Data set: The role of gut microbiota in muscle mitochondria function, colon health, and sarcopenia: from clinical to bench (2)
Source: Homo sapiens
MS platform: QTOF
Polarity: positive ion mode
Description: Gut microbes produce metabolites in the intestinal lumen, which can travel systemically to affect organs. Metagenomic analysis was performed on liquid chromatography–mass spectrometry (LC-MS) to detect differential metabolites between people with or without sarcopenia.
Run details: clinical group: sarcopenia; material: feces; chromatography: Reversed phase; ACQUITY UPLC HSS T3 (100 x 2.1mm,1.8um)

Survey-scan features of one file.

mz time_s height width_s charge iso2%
82.071 182 2.8e3 4 - -
223.044 182 1.8e3 4 - -
402.233 183 3.5e3 2 - -
407.188 183 3.0e3 2 1 -
229.097 184 3.2e3 3 1 -
388.255 185 7.7e4 2 1 1
393.210 185 4.0e4 2 1 2
185.107 185 6.9e3 3 1 -
371.227 185 5.6e3 3 1 -
231.113 185 5.0e3 3 1 -
409.183 185 4.9e3 2 1 -
158.096 185 3.3e3 4 1 -
127.006 185 2.4e3 3 - -
194.154 185 1.5e3 4 - -
279.170 186 2.3e3 4 1 -
344.185 187 6.5e3 3 1 -
178.126 187 1.4e3 25 - -
167.106 189 1.3e3 24 - -
183.093 190 2.5e3 11 - -
231.113 190 1.4e3 3 - -
342.170 192 8.9e4 3 1 -
387.155 192 3.0e3 3 1 -
307.238 192 2.1e3 3 1 -
340.259 193 3.8e3 3 1 -
362.241 193 1.8e3 3 - -
446.259 194 5.2e3 2 1 -
451.215 194 4.2e3 2 1 -
432.281 195 1.5e5 2 1 2
437.236 195 6.4e4 2 1 2
453.209 195 7.5e3 2 1 8
415.253 195 5.8e3 2 1 -
371.196 195 1.3e3 4 - -
279.121 196 1.5e3 3 - -
258.206 196 2.7e3 3 1 -
225.111 196 1.4e3 22 - -
235.181 199 9.5e5 4 1 1
86.097 199 4.4e4 4 1 -
257.162 199 5.6e3 3 1 -
521.256 200 1.6e3 3 1 -
516.300 200 1.4e3 3 - -
442.269 202 3.5e3 4 1 -
279.170 202 2.8e3 4 1 -
393.151 202 2.6e3 2 1 -
476.307 203 2.2e5 3 1 2
481.262 203 9.0e4 3 1 2
497.236 203 1.1e4 3 1 8
490.285 203 5.6e3 3 1 -
495.241 203 4.2e3 3 1 -
459.279 203 4.1e3 3 1 -
507.255 205 2.2e3 3 - -
321.094 205 1.7e3 2 - -
183.093 206 2.7e3 4 - -
493.280 207 1.1e4 3 1 4
314.175 207 5.5e3 3 1 -
560.326 208 3.2e3 2 1 -
565.282 208 2.3e3 3 1 -
184.096 209 2.0e3 5 - -
507.255 209 2.6e3 2 - -
520.334 211 2.3e5 2 1 2
525.288 211 8.2e4 2 1 2
541.262 211 1.1e4 2 1 6
503.305 211 2.4e3 2 - -
534.311 211 4.1e3 3 1 -
539.266 211 2.7e3 3 1 -
146.060 212 3.8e3 3 1 -
192.065 212 1.7e3 3 - -
214.047 212 1.4e3 3 - -
267.120 212 2.2e3 3 - -
323.158 214 1.8e3 3 - -
609.308 215 2.4e3 3 1 -
604.352 215 4.8e3 2 1 -
269.174 215 1.7e3 3 - -
453.343 217 1.6e3 3 1 -
564.360 218 2.1e5 3 1 2
569.315 218 7.6e4 2 1 2
585.288 218 8.6e3 3 1 8
583.292 218 1.4e3 3 - -
323.110 219 1.8e3 3 - -
578.337 219 1.8e3 3 1 -
360.228 219 1.4e3 4 1 -
162.131 220 9.2e3 3 1 6
648.378 221 4.7e3 3 1 -
653.334 221 2.3e3 3 1 -
211.133 221 2.0e3 4 - -
256.964 223 1.8e3 121 - -
355.201 223 1.0e4 3 1 -
608.385 224 1.2e5 2 1 3
613.340 224 4.0e4 2 1 3
629.313 224 5.0e3 2 1 8
270.181 224 3.5e3 3 1 -
692.404 227 4.6e3 2 1 -
697.359 227 2.0e3 2 1 -
227.127 228 2.4e3 4 - -
249.110 228 1.7e3 3 - -
167.106 228 1.7e3 6 - -
209.117 228 1.3e3 10 - -
180.978 229 1.7e3 134 - -
652.411 230 6.1e4 2 1 3
657.366 230 1.6e4 2 1 4
673.338 230 2.3e3 3 1 -
